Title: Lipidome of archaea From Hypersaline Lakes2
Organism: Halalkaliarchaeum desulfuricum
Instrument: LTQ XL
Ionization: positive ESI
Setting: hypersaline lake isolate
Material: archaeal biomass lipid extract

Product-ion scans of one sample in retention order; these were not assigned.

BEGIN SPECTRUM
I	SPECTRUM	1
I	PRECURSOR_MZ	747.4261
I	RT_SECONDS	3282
# Ion m/z|norm. int. (%)
177.201|10
221.169|15
229.933|12
251.776|14
265.092|11
309.125|9
354.712|9
377.681|8
383.472|9
398.759|10
613.329|61
694.301|14
695.310|10
716.314|13
729.615|13
736.382|16
737.908|100
738.859|54
END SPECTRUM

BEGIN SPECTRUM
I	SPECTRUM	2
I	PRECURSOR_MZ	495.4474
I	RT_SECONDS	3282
# Ion m/z|norm. int. (%)
221.165|7
251.892|7
341.653|8
366.266|5
385.666|5
395.448|6
409.142|30
414.932|33
425.055|5
475.279|7
476.360|21
477.355|7
478.385|18
479.505|8
483.991|100
485.075|13
487.345|6
489.426|14
END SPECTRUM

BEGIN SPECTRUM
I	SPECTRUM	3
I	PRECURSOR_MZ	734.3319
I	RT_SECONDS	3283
# Ion m/z|norm. int. (%)
177.078|11
221.200|13
251.808|11
273.716|9
313.266|11
341.787|13
357.408|10
363.974|13
385.924|14
612.832|27
613.604|31
681.226|15
702.925|14
715.749|12
716.698|9
724.150|12
725.290|100
726.189|11
END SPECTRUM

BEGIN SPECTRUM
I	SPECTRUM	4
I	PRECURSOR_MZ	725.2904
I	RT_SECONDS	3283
# Ion m/z|norm. int. (%)
177.173|34
221.173|38
251.813|31
295.896|42
309.222|33
317.726|24
341.957|49
353.323|25
363.735|58
493.787|27
540.101|21
562.091|33
570.322|26
577.276|22
590.995|34
612.918|100
613.635|52
681.208|71
END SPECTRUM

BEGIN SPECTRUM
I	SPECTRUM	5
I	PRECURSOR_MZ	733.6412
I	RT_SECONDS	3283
# Ion m/z|norm. int. (%)
177.163|30
221.149|42
229.820|30
251.867|39
265.255|34
273.804|34
341.785|43
357.253|38
363.987|42
612.866|100
613.706|74
681.298|34
703.840|35
715.842|29
716.924|31
724.472|39
725.107|89
725.781|36
END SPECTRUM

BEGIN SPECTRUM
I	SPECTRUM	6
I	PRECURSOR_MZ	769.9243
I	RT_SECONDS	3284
# Ion m/z|norm. int. (%)
177.176|21
221.200|32
251.832|24
273.870|25
309.304|20
341.213|23
353.391|19
355.746|27
384.307|23
385.322|32
399.951|18
635.229|100
717.280|25
738.891|18
739.651|18
753.294|18
760.455|19
761.346|88
END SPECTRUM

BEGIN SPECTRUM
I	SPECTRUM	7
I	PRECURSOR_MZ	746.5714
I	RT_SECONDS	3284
# Ion m/z|norm. int. (%)
177.096|20
221.109|20
251.757|28
265.227|17
273.882|26
339.388|20
383.363|19
406.347|25
407.483|20
613.156|100
614.100|19
694.285|30
695.231|28
729.591|26
730.669|19
735.653|24
736.941|33
738.201|95
END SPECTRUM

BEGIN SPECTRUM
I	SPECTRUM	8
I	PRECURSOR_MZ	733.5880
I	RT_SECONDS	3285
# Ion m/z|norm. int. (%)
177.151|42
221.268|44
251.855|48
265.260|29
273.855|42
309.299|31
342.118|44
357.239|30
363.822|40
385.718|28
612.898|77
613.656|73
680.956|37
703.241|43
715.353|31
716.322|25
725.090|100
725.760|27
END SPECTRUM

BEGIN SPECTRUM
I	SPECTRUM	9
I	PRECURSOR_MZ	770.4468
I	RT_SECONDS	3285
# Ion m/z|norm. int. (%)
221.148|23
251.877|19
265.189|16
273.746|16
341.224|23
355.836|21
378.005|25
385.399|26
399.706|17
635.007|50
635.786|41
717.002|18
717.852|16
738.910|15
739.659|14
752.638|22
761.060|100
761.796|58
END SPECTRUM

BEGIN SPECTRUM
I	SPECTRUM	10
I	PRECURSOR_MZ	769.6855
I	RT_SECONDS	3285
# Ion m/z|norm. int. (%)
177.104|26
221.273|45
251.874|36
265.134|24
273.907|40
309.335|27
333.983|24
341.370|27
355.669|33
377.950|41
384.392|25
385.319|51
635.156|100
636.200|32
717.033|27
739.511|44
752.672|39
761.224|92
END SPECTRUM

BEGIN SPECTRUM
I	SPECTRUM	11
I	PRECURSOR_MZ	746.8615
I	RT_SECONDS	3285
# Ion m/z|norm. int. (%)
177.130|20
221.139|29
251.752|18
265.066|18
273.783|28
352.957|21
613.183|100
614.182|19
694.133|23
695.147|16
715.958|16
716.724|20
728.710|24
729.603|27
735.680|23
736.739|37
737.991|78
738.615|36
END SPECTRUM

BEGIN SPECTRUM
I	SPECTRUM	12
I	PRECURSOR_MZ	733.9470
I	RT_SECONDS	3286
# Ion m/z|norm. int. (%)
177.119|16
221.226|26
251.879|23
265.153|16
273.903|18
295.723|16
309.338|18
313.310|16
342.051|21
357.302|23
363.698|19
385.919|25
612.930|53
613.666|40
681.199|20
703.754|18
716.060|17
725.230|100
END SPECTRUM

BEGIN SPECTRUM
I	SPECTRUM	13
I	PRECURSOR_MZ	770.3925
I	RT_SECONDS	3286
# Ion m/z|norm. int. (%)
177.103|18
229.802|18
265.206|15
273.812|16
282.247|14
309.220|18
341.278|17
356.030|19
377.700|18
385.468|23
400.122|18
634.901|33
635.661|40
717.204|20
739.055|18
752.434|13
760.943|100
761.739|40
END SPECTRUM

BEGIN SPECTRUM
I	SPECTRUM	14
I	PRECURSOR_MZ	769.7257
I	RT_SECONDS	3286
# Ion m/z|norm. int. (%)
177.153|32
221.244|43
229.764|36
273.767|42
295.846|29
341.377|30
377.931|36
384.343|41
385.257|57
399.764|38
634.946|100
635.677|71
716.979|37
717.820|27
739.143|45
752.467|29
761.031|64
761.677|38
END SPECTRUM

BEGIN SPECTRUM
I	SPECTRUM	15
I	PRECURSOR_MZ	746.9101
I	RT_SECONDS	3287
# Ion m/z|norm. int. (%)
177.129|17
221.154|18
265.157|10
273.850|13
282.340|10
309.166|15
376.983|13
399.065|11
471.913|10
613.225|87
614.423|10
694.298|10
727.844|18
728.828|10
729.763|15
735.755|16
736.934|23
738.194|100
END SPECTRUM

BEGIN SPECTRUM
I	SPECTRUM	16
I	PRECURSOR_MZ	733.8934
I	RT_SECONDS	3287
# Ion m/z|norm. int. (%)
177.202|23
221.225|26
265.269|18
313.326|17
342.004|30
357.301|17
363.806|25
613.149|93
614.175|17
680.953|20
681.775|23
703.307|25
715.266|22
716.407|32
723.329|29
724.339|26
725.020|100
725.741|42
END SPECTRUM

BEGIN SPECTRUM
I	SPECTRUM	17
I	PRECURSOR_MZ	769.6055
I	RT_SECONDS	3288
# Ion m/z|norm. int. (%)
177.144|22
221.112|28
229.763|20
251.838|29
265.121|25
295.689|22
309.260|26
341.272|32
355.950|41
377.953|34
384.438|22
385.295|40
400.033|27
635.199|100
717.256|34
739.498|43
752.177|20
761.202|71
END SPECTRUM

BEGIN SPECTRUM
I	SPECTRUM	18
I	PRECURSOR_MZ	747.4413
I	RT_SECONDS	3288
# Ion m/z|norm. int. (%)
177.215|8
207.811|9
221.226|16
229.760|11
265.254|9
282.292|8
309.241|8
339.243|10
612.899|30
613.644|25
694.352|11
727.947|9
729.231|14
735.877|7
737.132|20
738.246|100
739.278|19
745.697|9
END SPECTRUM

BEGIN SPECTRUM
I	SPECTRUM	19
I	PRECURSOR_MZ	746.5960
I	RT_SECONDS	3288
# Ion m/z|norm. int. (%)
177.091|22
221.111|31
251.811|24
265.193|19
353.191|14
398.781|14
406.352|23
613.146|100
694.113|26
716.126|16
716.791|14
726.686|21
728.774|16
729.682|20
735.657|21
736.863|23
738.057|72
738.807|21
END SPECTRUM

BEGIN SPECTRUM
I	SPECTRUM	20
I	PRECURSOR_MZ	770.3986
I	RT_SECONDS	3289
# Ion m/z|norm. int. (%)
221.254|22
229.764|13
265.208|17
333.840|12
341.369|17
353.315|13
355.920|18
377.727|13
385.342|25
399.779|16
421.994|12
635.174|57
636.170|13
717.223|22
738.963|13
760.185|24
761.217|100
762.151|11
END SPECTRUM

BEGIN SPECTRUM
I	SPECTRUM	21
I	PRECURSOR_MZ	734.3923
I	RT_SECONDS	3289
# Ion m/z|norm. int. (%)
177.148|12
221.132|13
229.894|10
251.775|10
265.167|10
295.868|10
342.094|13
357.419|14
363.789|10
385.938|13
613.206|47
614.274|11
681.284|16
715.790|15
716.694|11
723.817|12
725.169|100
726.234|12
END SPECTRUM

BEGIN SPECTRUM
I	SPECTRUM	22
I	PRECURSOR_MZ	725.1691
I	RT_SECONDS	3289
# Ion m/z|norm. int. (%)
229.937|37
251.870|29
265.262|20
282.263|21
311.389|19
313.324|29
319.833|19
341.690|28
342.977|18
357.329|25
364.119|47
441.430|28
591.131|34
612.956|100
613.909|43
681.292|40
703.223|53
723.150|20
END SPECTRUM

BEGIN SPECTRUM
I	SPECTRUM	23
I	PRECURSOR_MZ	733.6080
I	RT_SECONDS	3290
# Ion m/z|norm. int. (%)
177.151|30
221.139|27
251.749|39
265.201|28
273.981|32
342.004|32
357.359|27
363.722|24
385.896|24
613.144|100
681.159|37
703.684|33
715.316|37
716.410|31
722.974|27
723.842|25
725.036|92
725.864|25
END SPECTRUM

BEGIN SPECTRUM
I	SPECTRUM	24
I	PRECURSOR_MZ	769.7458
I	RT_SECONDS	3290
# Ion m/z|norm. int. (%)
177.230|31
221.094|45
265.218|32
273.755|24
309.256|23
341.281|27
356.159|37
378.007|44
384.263|39
385.389|41
399.950|35
421.779|23
635.077|100
636.089|23
717.136|26
760.087|26
761.067|90
761.898|24
END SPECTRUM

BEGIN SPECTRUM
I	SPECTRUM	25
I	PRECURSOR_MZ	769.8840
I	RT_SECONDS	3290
# Ion m/z|norm. int. (%)
177.173|45
221.139|44
229.861|38
251.860|32
265.061|38
309.134|34
341.238|33
353.256|32
355.695|50
378.047|67
385.297|61
634.913|95
635.708|93
716.977|56
752.522|38
760.140|50
761.021|100
761.803|35
END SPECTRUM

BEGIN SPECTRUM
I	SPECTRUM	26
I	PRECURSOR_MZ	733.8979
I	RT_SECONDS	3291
# Ion m/z|norm. int. (%)
177.201|19
229.866|22
265.267|22
273.855|18
313.306|16
341.792|23
357.295|25
364.000|26
385.830|20
613.122|100
614.089|18
680.897|17
703.247|25
715.232|22
716.324|36
723.879|21
724.953|83
725.704|44
END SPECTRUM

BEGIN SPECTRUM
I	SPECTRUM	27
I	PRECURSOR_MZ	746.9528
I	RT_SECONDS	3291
# Ion m/z|norm. int. (%)
177.227|22
221.283|18
229.772|20
251.750|19
265.218|16
326.304|13
406.320|20
613.217|78
694.251|21
695.439|15
716.241|27
726.704|15
728.800|19
729.632|18
735.790|31
736.903|25
738.237|100
739.233|25
END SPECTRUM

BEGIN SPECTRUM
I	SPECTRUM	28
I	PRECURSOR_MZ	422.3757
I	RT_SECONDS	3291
# Ion m/z|norm. int. (%)
235.158|42
239.107|51
295.109|20
341.376|16
352.927|13
363.312|21
374.440|16
375.281|14
376.069|15
377.274|18
378.396|15
402.312|20
403.384|100
406.293|19
411.356|13
412.717|39
414.890|43
420.337|19
END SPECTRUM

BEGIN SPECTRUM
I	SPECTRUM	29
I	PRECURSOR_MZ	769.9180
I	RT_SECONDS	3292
# Ion m/z|norm. int. (%)
177.187|28
221.169|41
251.833|25
265.248|27
309.286|21
341.359|21
356.046|27
377.968|23
384.200|24
385.350|31
422.036|21
635.194|80
717.393|28
738.900|16
739.710|26
752.143|20
760.184|21
761.241|100
END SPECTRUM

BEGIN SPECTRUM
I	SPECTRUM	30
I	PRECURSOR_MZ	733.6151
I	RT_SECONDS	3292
# Ion m/z|norm. int. (%)
177.097|34
221.278|49
273.778|27
309.323|33
313.242|30
341.758|28
357.290|33
364.018|37
612.923|73
613.699|70
680.996|27
703.285|35
715.362|42
716.287|51
723.277|42
724.492|44
725.108|100
725.816|38
END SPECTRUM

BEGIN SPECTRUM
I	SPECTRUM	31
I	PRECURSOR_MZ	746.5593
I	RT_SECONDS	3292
# Ion m/z|norm. int. (%)
177.136|22
221.130|29
339.420|20
406.419|25
613.087|100
614.176|20
694.068|21
694.887|20
716.155|21
717.200|20
726.795|22
727.720|26
729.364|29
735.548|28
736.403|20
737.431|39
738.113|45
738.793|35
END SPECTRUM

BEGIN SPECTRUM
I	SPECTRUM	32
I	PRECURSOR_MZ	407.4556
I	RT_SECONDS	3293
# Ion m/z|norm. int. (%)
360.396|100
361.377|25
END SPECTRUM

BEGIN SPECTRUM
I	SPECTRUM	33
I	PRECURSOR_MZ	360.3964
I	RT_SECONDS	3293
# Ion m/z|norm. int. (%)
151.292|20
250.714|14
272.766|100
314.879|23
332.546|26
343.081|58
END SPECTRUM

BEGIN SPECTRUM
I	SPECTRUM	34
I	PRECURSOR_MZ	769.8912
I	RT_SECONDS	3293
# Ion m/z|norm. int. (%)
177.207|24
221.173|34
251.773|27
265.254|25
317.850|21
341.371|30
355.968|41
378.088|42
385.421|34
634.913|68
635.671|69
716.945|32
717.734|21
739.192|28
740.367|35
752.177|25
760.312|51
761.285|100
END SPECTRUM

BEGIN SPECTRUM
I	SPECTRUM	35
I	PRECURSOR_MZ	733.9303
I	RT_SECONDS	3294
# Ion m/z|norm. int. (%)
177.171|15
221.265|21
229.743|15
265.247|22
273.712|14
313.281|14
341.789|16
357.292|13
363.976|15
385.898|21
613.184|65
681.320|23
703.277|16
715.631|15
716.410|34
723.211|38
724.230|15
725.243|100
END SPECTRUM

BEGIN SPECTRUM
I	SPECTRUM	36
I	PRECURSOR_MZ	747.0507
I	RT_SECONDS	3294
# Ion m/z|norm. int. (%)
221.147|21
251.728|16
265.153|16
273.803|18
309.191|20
353.279|15
383.324|15
604.048|15
613.100|70
694.191|21
695.275|15
728.856|17
729.600|24
735.760|17
737.091|24
738.178|100
739.191|20
744.706|15
END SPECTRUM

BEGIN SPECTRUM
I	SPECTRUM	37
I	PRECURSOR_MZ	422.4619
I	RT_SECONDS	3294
# Ion m/z|norm. int. (%)
235.212|31
239.224|100
276.104|21
280.280|18
332.217|19
360.969|21
363.287|39
376.381|24
377.118|35
387.101|27
402.469|30
403.380|99
404.366|73
405.164|81
405.997|44
412.284|19
414.829|39
420.417|44
END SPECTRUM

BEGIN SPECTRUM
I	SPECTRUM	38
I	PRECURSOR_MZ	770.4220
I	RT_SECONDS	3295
# Ion m/z|norm. int. (%)
177.228|13
221.152|21
229.814|13
273.878|14
295.707|13
309.190|15
341.207|13
355.984|13
385.352|18
399.910|14
634.939|44
635.636|33
717.376|21
739.355|17
752.413|15
759.955|25
761.034|100
761.830|28
END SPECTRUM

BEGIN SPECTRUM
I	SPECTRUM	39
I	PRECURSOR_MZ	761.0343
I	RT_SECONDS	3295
# Ion m/z|norm. int. (%)
161.149|17
273.723|15
282.240|12
353.247|14
354.941|17
356.089|22
377.855|20
432.405|13
449.709|19
492.547|11
519.025|21
537.856|13
604.251|25
635.043|100
635.838|13
672.752|14
717.104|27
739.004|15
END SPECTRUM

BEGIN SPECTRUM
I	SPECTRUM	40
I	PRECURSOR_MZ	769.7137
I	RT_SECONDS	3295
# Ion m/z|norm. int. (%)
221.187|45
251.881|40
273.771|31
282.239|27
295.710|25
309.304|25
341.323|30
355.794|54
377.693|50
385.363|45
400.016|31
634.909|84
635.531|34
716.989|28
739.284|46
752.740|34
760.194|52
761.213|100
END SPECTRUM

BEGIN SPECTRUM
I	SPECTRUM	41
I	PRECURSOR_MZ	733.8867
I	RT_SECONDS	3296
# Ion m/z|norm. int. (%)
177.194|23
221.211|34
265.225|25
313.353|24
341.974|31
357.306|25
363.832|22
385.996|25
612.925|59
613.739|49
703.005|25
714.841|23
715.553|22
716.425|45
723.038|50
723.828|38
725.025|100
725.709|47
END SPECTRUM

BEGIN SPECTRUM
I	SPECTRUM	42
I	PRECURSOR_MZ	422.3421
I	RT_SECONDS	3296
# Ion m/z|norm. int. (%)
149.186|15
223.285|11
235.093|40
239.303|29
332.671|13
341.054|13
361.232|20
363.298|19
375.271|13
376.248|23
377.252|39
403.455|100
405.296|82
406.336|15
412.111|38
413.235|23
414.911|25
420.415|31
END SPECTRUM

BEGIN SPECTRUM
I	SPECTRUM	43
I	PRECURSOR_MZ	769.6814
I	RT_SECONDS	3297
# Ion m/z|norm. int. (%)
177.100|32
221.046|52
251.801|53
265.152|30
273.703|43
309.167|40
341.228|41
353.177|35
377.861|40
385.302|35
421.830|29
634.907|81
635.646|100
717.023|30
739.152|37
760.171|70
761.043|84
761.749|30
END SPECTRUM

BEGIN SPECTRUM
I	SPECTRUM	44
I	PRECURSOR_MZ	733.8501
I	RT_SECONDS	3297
# Ion m/z|norm. int. (%)
177.154|18
221.168|25
229.765|18
265.292|17
273.771|20
341.812|24
357.305|18
407.720|18
613.130|78
680.978|18
681.797|20
703.304|20
715.345|35
716.298|46
717.240|16
723.234|74
724.949|100
725.711|35
END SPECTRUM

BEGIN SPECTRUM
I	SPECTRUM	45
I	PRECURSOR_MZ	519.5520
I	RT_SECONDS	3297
# Ion m/z|norm. int. (%)
177.127|14
199.248|7
221.163|11
251.837|9
306.184|12
335.220|8
356.049|11
377.954|9
390.142|10
400.141|9
423.918|71
499.919|10
501.447|7
502.481|8
503.382|15
507.287|27
508.149|100
513.124|23
END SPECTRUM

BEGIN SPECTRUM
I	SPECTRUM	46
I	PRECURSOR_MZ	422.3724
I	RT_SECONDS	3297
# Ion m/z|norm. int. (%)
223.163|12
235.141|38
239.210|46
353.254|15
374.206|11
375.259|12
376.338|19
377.328|11
387.145|21
402.417|16
403.462|100
404.440|32
405.411|46
406.250|13
412.432|11
413.716|15
414.736|45
420.311|17
END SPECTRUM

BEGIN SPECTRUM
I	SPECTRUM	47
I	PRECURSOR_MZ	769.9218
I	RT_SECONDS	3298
# Ion m/z|norm. int. (%)
177.151|24
221.272|40
251.804|32
265.234|37
273.824|21
309.330|21
353.317|21
355.760|35
378.102|28
385.328|32
399.713|23
635.250|100
636.256|23
717.233|38
739.142|25
752.780|21
760.272|71
761.172|93
END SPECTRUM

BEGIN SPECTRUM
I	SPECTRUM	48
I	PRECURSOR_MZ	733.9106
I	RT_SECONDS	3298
# Ion m/z|norm. int. (%)
177.183|17
221.169|18
265.255|21
313.287|15
342.102|21
357.279|18
591.144|16
612.955|34
613.702|37
681.206|27
703.025|20
703.885|15
714.848|24
715.885|41
716.729|28
723.031|38
723.878|33
725.261|100
END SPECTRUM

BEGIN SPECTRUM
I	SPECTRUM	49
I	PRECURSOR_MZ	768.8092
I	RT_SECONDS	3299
# Ion m/z|norm. int. (%)
251.970|24
265.195|29
273.818|27
309.338|16
333.974|18
338.347|14
353.313|21
355.763|18
377.733|19
378.380|15
383.374|16
384.190|23
385.298|32
635.128|100
717.362|36
740.619|14
752.636|23
760.249|22
END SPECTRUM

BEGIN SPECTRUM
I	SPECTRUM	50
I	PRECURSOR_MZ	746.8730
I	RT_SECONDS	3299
# Ion m/z|norm. int. (%)
177.184|25
221.235|21
229.794|21
251.784|32
265.179|22
273.805|24
378.205|21
613.112|94
694.238|28
695.146|20
715.814|21
716.778|28
728.356|19
729.456|29
735.694|39
736.994|37
738.203|100
739.152|20
END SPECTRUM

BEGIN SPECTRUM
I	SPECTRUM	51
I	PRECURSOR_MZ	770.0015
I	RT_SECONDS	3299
# Ion m/z|norm. int. (%)
229.782|21
251.839|22
265.265|26
282.220|16
295.711|19
309.315|18
353.287|17
356.069|29
378.034|22
385.365|26
399.817|20
635.120|94
716.931|29
738.959|21
739.691|16
752.266|23
760.254|65
761.233|100
END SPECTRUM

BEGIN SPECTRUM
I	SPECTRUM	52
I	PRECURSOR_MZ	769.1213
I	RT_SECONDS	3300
# Ion m/z|norm. int. (%)
177.175|26
221.242|47
265.242|29
295.768|17
309.267|21
326.292|17
341.340|18
377.979|30
384.268|26
385.338|21
635.191|100
636.119|19
717.232|25
739.043|26
752.386|17
753.052|20
760.162|34
761.046|25
END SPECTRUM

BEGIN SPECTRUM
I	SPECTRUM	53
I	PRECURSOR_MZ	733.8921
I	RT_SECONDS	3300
# Ion m/z|norm. int. (%)
221.072|20
251.755|19
265.258|19
295.814|15
309.266|18
342.020|20
357.328|17
612.954|36
613.648|25
681.873|15
702.913|14
714.139|20
715.060|21
715.799|40
716.670|37
723.026|34
723.845|53
725.308|100
END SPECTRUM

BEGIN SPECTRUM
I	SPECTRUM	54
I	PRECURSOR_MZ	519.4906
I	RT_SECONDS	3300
# Ion m/z|norm. int. (%)
177.136|16
221.277|10
243.288|9
251.811|9
273.803|9
305.984|17
335.319|9
356.071|10
390.376|10
423.762|59
424.511|10
429.475|81
430.186|12
499.486|18
503.263|18
507.131|19
508.122|100
512.832|14
END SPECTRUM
